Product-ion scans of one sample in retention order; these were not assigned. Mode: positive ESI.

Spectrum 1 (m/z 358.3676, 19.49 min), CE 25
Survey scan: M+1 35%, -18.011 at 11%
n	m/z (Th)	intensity
1	358.367	1.000
2	80.948	0.016
3	96.922	0.014
4	102.128	0.013
5	340.355	0.010
6	90.977	0.010
7	174.013	0.007
8	161.018	0.007
9	164.921	0.006
10	121.101	0.006
11	107.967	0.006

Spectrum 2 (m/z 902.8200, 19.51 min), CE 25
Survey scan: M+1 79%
n	m/z (Th)	intensity
1	603.533	1.000
2	265.252	0.077
3	95.086	0.060
4	97.102	0.039
5	81.070	0.039
6	83.086	0.039
7	109.101	0.038
8	121.101	0.036
9	135.116	0.033
10	575.501	0.032

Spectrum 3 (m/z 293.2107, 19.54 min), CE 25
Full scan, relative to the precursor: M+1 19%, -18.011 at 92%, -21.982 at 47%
n	m/z (Th)	intensity
1	293.210	1.000
2	275.200	0.395
3	149.023	0.091
4	95.086	0.088
5	81.070	0.087
6	80.948	0.085
7	90.977	0.076
8	149.096	0.068
9	109.101	0.063
10	107.086	0.062
11	247.206	0.060
12	257.188	0.060
13	123.117	0.055
14	121.101	0.049

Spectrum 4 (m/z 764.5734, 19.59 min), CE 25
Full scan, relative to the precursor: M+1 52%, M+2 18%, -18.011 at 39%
n	m/z (Th)	intensity
1	102.128	1.000
2	184.073	0.044
3	467.407	0.040
4	575.503	0.033

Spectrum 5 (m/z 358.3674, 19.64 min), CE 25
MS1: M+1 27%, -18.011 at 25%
n	m/z (Th)	intensity
1	358.367	1.000
2	96.922	0.021
3	80.948	0.012
4	340.355	0.010
5	90.977	0.009
6	82.945	0.009
7	185.896	0.007
8	299.260	0.006
9	102.128	0.005
10	138.938	0.005
11	216.895	0.005

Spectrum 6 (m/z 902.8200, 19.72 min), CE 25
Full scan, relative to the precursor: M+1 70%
n	m/z (Th)	intensity
1	603.533	1.000
2	265.252	0.084
3	95.086	0.060
4	81.070	0.050
5	121.101	0.041
6	83.086	0.041
7	97.101	0.040
8	109.101	0.039
9	135.117	0.031

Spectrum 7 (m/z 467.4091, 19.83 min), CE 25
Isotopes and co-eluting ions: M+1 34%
n	m/z (Th)	intensity
1	467.413	1.000
2	95.086	0.293
3	109.101	0.277
4	81.070	0.168
5	85.102	0.152
6	183.174	0.114
7	83.086	0.095
8	155.143	0.094
9	123.117	0.079
10	211.205	0.076
11	97.102	0.061
12	239.238	0.050
13	173.118	0.042
14	137.133	0.040

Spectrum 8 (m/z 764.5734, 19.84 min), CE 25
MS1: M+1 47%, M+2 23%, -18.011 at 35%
n	m/z (Th)	intensity
1	102.128	1.000
2	467.415	0.062
3	184.073	0.046
4	575.501	0.036

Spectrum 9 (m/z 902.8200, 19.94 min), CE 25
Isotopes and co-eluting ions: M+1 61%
n	m/z (Th)	intensity
1	603.533	1.000
2	265.252	0.091
3	95.086	0.068
4	81.070	0.047
5	109.101	0.044
6	83.086	0.043
7	97.101	0.042
8	135.116	0.039
9	121.101	0.037

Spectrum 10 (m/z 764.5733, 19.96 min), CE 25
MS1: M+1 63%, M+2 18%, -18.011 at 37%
n	m/z (Th)	intensity
1	102.128	1.000
2	467.408	0.042
3	547.472	0.034

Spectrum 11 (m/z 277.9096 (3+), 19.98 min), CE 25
n	m/z (Th)	intensity
1	90.977	1.000
2	243.122	0.047
3	107.967	0.046
4	260.166	0.044
5	80.948	0.041
6	260.207	0.036

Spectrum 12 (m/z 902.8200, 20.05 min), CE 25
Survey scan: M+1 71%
n	m/z (Th)	intensity
1	603.534	1.000
2	265.252	0.094
3	95.086	0.060
4	121.101	0.043
5	81.070	0.043
6	109.101	0.043
7	575.503	0.038
8	97.101	0.035
9	83.086	0.034
10	135.117	0.033
11	339.289	0.031

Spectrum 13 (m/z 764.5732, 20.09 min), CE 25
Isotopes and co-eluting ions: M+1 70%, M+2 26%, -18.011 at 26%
n	m/z (Th)	intensity
1	102.128	1.000
2	467.413	0.057
3	184.073	0.035
4	575.501	0.035
5	465.393	0.032

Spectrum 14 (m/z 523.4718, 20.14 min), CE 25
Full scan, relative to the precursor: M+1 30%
n	m/z (Th)	intensity
1	523.468	1.000
2	95.086	0.230
3	109.101	0.150
4	85.102	0.126
5	81.070	0.105
6	83.086	0.098
7	97.102	0.084
8	123.117	0.081
9	211.205	0.076
10	239.236	0.056
11	111.117	0.055
12	137.132	0.038
13	183.174	0.033
14	80.948	0.025

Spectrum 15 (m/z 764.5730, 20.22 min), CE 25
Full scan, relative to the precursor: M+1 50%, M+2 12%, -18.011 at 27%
n	m/z (Th)	intensity
1	102.128	1.000
2	467.412	0.064
3	184.073	0.045
4	575.502	0.032
5	214.168	0.031

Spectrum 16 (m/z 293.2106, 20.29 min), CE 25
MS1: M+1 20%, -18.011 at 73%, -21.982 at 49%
n	m/z (Th)	intensity
1	293.210	1.000
2	275.200	0.349
3	80.948	0.092
4	90.977	0.084
5	95.086	0.083
6	81.070	0.075
7	149.024	0.072
8	257.190	0.062
9	109.101	0.056
10	121.101	0.056
11	149.096	0.052
12	107.086	0.047
13	193.159	0.045
14	82.945	0.045

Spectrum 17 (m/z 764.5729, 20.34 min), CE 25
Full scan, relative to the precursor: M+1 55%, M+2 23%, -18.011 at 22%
n	m/z (Th)	intensity
1	102.128	1.000
2	467.410	0.056
3	575.504	0.044
4	184.074	0.035

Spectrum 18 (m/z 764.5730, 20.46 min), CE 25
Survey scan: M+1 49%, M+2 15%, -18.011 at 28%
n	m/z (Th)	intensity
1	102.128	1.000
2	467.413	0.077
3	184.073	0.044
4	213.922	0.040
5	575.504	0.035
6	519.439	0.031

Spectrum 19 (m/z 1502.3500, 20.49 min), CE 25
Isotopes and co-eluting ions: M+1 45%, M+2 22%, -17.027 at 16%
n	m/z (Th)	intensity
1	369.351	1.000
2	370.355	0.293
3	161.132	0.218
4	147.116	0.202
5	95.086	0.176
6	135.117	0.138
7	81.070	0.107
8	109.102	0.092
9	149.132	0.081
10	243.210	0.069
11	175.148	0.068
12	189.163	0.067
13	123.117	0.066
14	121.101	0.065

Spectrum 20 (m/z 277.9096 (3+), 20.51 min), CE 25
n	m/z (Th)	intensity
1	90.977	1.000
2	107.967	0.040
3	243.122	0.039
4	260.166	0.037
5	80.948	0.031

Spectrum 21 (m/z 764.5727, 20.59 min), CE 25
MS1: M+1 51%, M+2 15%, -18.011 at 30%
n	m/z (Th)	intensity
1	102.128	1.000
2	467.407	0.043
3	575.500	0.032
4	184.073	0.031

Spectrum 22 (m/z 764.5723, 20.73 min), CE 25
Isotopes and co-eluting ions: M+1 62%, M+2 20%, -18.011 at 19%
n	m/z (Th)	intensity
1	102.128	1.000
2	467.407	0.039

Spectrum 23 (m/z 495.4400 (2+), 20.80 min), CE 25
n	m/z (Th)	intensity
1	495.440	1.000
2	439.202	0.298
3	95.086	0.143
4	383.139	0.122
5	109.101	0.119
6	336.802	0.106
7	183.174	0.098
8	81.070	0.081
9	85.102	0.072
10	318.791	0.064
11	239.236	0.057
12	83.086	0.054
13	123.117	0.050
14	216.922	0.044

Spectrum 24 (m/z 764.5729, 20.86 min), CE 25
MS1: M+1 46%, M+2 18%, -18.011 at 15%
n	m/z (Th)	intensity
1	102.128	1.000
2	467.407	0.052
3	184.073	0.033

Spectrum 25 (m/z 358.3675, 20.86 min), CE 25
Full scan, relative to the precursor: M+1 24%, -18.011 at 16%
n	m/z (Th)	intensity
1	358.367	1.000
2	96.922	0.025
3	80.948	0.015
4	90.977	0.013
5	340.354	0.010

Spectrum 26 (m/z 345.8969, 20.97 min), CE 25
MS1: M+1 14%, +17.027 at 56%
n	m/z (Th)	intensity
1	90.977	1.000
2	277.910	0.128
3	158.964	0.064
4	80.948	0.032

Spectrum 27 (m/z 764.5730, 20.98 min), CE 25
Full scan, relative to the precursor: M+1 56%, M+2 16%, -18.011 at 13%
n	m/z (Th)	intensity
1	102.128	1.000
2	467.411	0.054

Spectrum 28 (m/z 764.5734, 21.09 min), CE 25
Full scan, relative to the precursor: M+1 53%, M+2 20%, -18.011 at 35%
n	m/z (Th)	intensity
1	102.128	1.000
2	467.409	0.061
3	184.073	0.039
4	465.392	0.035

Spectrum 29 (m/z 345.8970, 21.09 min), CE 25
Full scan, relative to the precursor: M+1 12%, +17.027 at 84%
n	m/z (Th)	intensity
1	90.977	1.000
2	277.910	0.133
3	158.964	0.057
4	213.809	0.030

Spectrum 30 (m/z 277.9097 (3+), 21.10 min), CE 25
n	m/z (Th)	intensity
1	90.977	1.000
2	80.948	0.035
3	243.123	0.031

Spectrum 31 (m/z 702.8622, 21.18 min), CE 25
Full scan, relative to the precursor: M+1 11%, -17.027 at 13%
n	m/z (Th)	intensity
1	226.951	1.000
2	362.926	0.236
3	158.964	0.142
4	430.914	0.063
5	294.938	0.062
6	90.977	0.058
7	184.073	0.055
8	89.060	0.042
9	133.085	0.037

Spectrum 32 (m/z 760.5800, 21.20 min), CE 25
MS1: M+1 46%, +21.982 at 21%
n	m/z (Th)	intensity
1	184.073	1.000
2	226.951	0.152
3	216.922	0.091
4	352.897	0.061
5	760.583	0.056
6	420.885	0.039

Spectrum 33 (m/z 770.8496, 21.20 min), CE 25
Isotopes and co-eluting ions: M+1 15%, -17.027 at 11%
n	m/z (Th)	intensity
1	226.951	1.000
2	362.926	0.292
3	430.913	0.145
4	184.073	0.132
5	158.964	0.112
6	294.939	0.060
7	90.977	0.055

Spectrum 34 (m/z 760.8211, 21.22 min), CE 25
n	m/z (Th)	intensity
1	184.073	1.000
2	226.951	0.138
3	216.922	0.081
4	352.897	0.058
5	420.884	0.031

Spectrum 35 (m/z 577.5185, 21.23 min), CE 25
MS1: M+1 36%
n	m/z (Th)	intensity
1	577.516	1.000
2	95.086	0.203
3	83.086	0.134
4	81.070	0.129
5	109.101	0.114
6	97.101	0.112
7	85.101	0.083
8	265.252	0.082
9	239.237	0.060
10	123.117	0.059
11	135.117	0.057
12	121.101	0.054
13	111.117	0.045
14	137.132	0.034

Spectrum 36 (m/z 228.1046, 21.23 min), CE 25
n	m/z (Th)	intensity
1	228.104	1.000
2	90.977	0.246
3	91.980	0.115
4	159.967	0.038
5	186.058	0.037
6	158.963	0.018
7	175.148	0.015
8	95.086	0.011
9	211.097	0.011
10	193.158	0.010
11	92.981	0.009
12	109.101	0.009
13	211.132	0.008

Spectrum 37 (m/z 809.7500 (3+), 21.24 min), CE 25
n	m/z (Th)	intensity
1	140.143	1.000
2	1144.048	0.605
3	809.743	0.540
4	1144.542	0.441
5	1145.031	0.207
6	1074.480	0.101
7	184.073	0.098
8	141.147	0.096
9	226.951	0.077
10	146.981	0.074
11	1143.545	0.065
12	626.499	0.062
13	750.504	0.060
14	1074.975	0.059

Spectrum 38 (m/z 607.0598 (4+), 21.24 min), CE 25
n	m/z (Th)	intensity
1	140.143	1.000
2	551.327	0.673
3	495.265	0.632
4	763.032	0.421
5	1074.478	0.385
6	763.365	0.362
7	762.699	0.283
8	1073.980	0.251
9	1074.978	0.202
10	763.696	0.161
11	1075.476	0.108
12	141.147	0.084
13	216.922	0.083
14	226.951	0.083

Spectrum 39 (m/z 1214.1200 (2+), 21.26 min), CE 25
n	m/z (Th)	intensity
1	1214.113	1.000
2	140.143	0.713
3	226.951	0.304
4	1144.531	0.106
5	242.925	0.096
6	158.964	0.095
7	141.146	0.092
8	1144.045	0.086
9	90.977	0.067
10	214.712	0.054
11	174.938	0.047
12	430.914	0.045
13	106.950	0.040
14	214.732	0.037

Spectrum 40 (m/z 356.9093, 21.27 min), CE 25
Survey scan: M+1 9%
n	m/z (Th)	intensity
1	220.934	1.000
2	90.977	0.538
3	288.921	0.464

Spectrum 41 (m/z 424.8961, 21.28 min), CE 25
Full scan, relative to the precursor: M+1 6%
n	m/z (Th)	intensity
1	220.934	1.000
2	288.921	0.691
3	90.977	0.496
4	357.146	0.033

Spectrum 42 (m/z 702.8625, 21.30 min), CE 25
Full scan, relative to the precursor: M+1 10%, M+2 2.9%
n	m/z (Th)	intensity
1	226.951	1.000
2	362.925	0.234
3	158.964	0.132
4	294.938	0.072
5	430.913	0.070
6	90.977	0.050

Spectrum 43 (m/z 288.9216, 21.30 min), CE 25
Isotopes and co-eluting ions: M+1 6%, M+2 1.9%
n	m/z (Th)	intensity
1	90.977	1.000
2	220.934	0.587

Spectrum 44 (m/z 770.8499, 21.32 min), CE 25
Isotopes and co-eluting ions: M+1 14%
n	m/z (Th)	intensity
1	226.951	1.000
2	362.925	0.300
3	430.913	0.151
4	158.964	0.115
5	184.073	0.066
6	294.938	0.062
7	90.977	0.053

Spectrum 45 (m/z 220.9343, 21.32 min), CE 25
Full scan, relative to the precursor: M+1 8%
n	m/z (Th)	intensity
1	90.977	1.000
2	161.132	0.040

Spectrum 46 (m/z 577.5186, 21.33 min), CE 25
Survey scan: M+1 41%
n	m/z (Th)	intensity
1	577.516	1.000
2	95.086	0.187
3	83.086	0.125
4	81.070	0.122
5	109.101	0.121
6	97.101	0.091
7	265.252	0.077
8	85.102	0.068
9	123.117	0.065
10	121.101	0.064
11	239.236	0.064
12	288.921	0.057
13	135.117	0.054
14	111.117	0.041

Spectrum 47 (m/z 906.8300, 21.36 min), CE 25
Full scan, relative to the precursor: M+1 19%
n	m/z (Th)	intensity
1	226.951	1.000
2	362.925	0.502
3	430.912	0.396
4	158.964	0.129
5	90.977	0.096
6	294.938	0.095
7	498.904	0.076
8	355.070	0.048
9	359.029	0.041
10	214.058	0.038
11	430.849	0.038
12	304.900	0.037
13	299.062	0.037
14	288.921	0.035

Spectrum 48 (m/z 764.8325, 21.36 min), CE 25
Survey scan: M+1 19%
n	m/z (Th)	intensity
1	288.921	1.000
2	424.896	0.265
3	102.128	0.243
4	356.909	0.145
5	226.951	0.106
6	220.934	0.075
7	158.964	0.052
8	90.977	0.051
9	467.408	0.044
10	575.500	0.037
11	547.468	0.032
12	242.925	0.030

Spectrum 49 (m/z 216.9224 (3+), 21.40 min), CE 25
n	m/z (Th)	intensity
1	80.948	1.000
2	155.070	0.532
3	173.081	0.527
4	90.977	0.363
5	111.044	0.179
6	199.096	0.104
7	129.055	0.078
8	89.060	0.059
9	143.070	0.041
10	133.101	0.030

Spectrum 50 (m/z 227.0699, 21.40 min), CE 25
n	m/z (Th)	intensity
1	90.977	1.000
2	158.964	0.173
3	84.960	0.035

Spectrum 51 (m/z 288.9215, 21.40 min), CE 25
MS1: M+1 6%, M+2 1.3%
n	m/z (Th)	intensity
1	90.977	1.000
2	220.934	0.577

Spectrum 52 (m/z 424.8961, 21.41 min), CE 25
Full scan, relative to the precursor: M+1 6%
n	m/z (Th)	intensity
1	220.934	1.000
2	288.921	0.750
3	90.977	0.476

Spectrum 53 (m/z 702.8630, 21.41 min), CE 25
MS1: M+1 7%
n	m/z (Th)	intensity
1	226.951	1.000
2	362.925	0.244
3	158.964	0.121
4	430.913	0.068
5	294.938	0.066
6	90.977	0.056
7	184.073	0.041
8	362.866	0.039
9	304.896	0.033

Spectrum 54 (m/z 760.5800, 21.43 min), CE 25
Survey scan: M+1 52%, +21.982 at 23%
n	m/z (Th)	intensity
1	184.073	1.000
2	226.951	0.103
3	216.923	0.066
4	352.897	0.054
5	760.586	0.049
6	420.885	0.037
7	86.097	0.034

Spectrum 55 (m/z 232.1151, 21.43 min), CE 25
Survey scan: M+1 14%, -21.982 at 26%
n	m/z (Th)	intensity
1	232.115	1.000
2	164.920	0.150
3	96.922	0.096
4	173.080	0.078
5	215.127	0.029
6	155.069	0.015
7	215.090	0.013
8	179.142	0.013
9	215.180	0.010
10	137.059	0.009
11	164.029	0.008
12	174.128	0.007
13	95.085	0.007
14	161.132	0.007

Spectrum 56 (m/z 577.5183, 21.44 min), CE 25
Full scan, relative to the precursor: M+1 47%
n	m/z (Th)	intensity
1	577.516	1.000
2	95.086	0.202
3	109.101	0.134
4	81.070	0.124
5	83.086	0.122
6	97.101	0.108
7	85.102	0.084
8	265.252	0.080
9	288.922	0.070
10	239.236	0.066
11	123.117	0.064
12	121.101	0.060
13	135.116	0.059
14	111.117	0.042

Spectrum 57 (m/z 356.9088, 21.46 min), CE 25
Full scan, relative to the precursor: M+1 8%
n	m/z (Th)	intensity
1	220.934	1.000
2	90.977	0.570
3	288.921	0.464

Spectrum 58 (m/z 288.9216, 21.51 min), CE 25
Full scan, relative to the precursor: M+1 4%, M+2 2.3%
n	m/z (Th)	intensity
1	90.977	1.000
2	220.934	0.562

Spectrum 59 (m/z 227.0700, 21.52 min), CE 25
n	m/z (Th)	intensity
1	90.977	1.000
2	158.964	0.166
3	84.960	0.065
4	143.997	0.051
5	125.986	0.037

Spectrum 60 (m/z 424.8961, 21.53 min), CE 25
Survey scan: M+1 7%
n	m/z (Th)	intensity
1	220.934	1.000
2	288.921	0.742
3	90.977	0.511
4	158.964	0.030

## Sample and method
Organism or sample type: Homo sapiens
Acquired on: ABI Sciex 6600 TripleTOF
Run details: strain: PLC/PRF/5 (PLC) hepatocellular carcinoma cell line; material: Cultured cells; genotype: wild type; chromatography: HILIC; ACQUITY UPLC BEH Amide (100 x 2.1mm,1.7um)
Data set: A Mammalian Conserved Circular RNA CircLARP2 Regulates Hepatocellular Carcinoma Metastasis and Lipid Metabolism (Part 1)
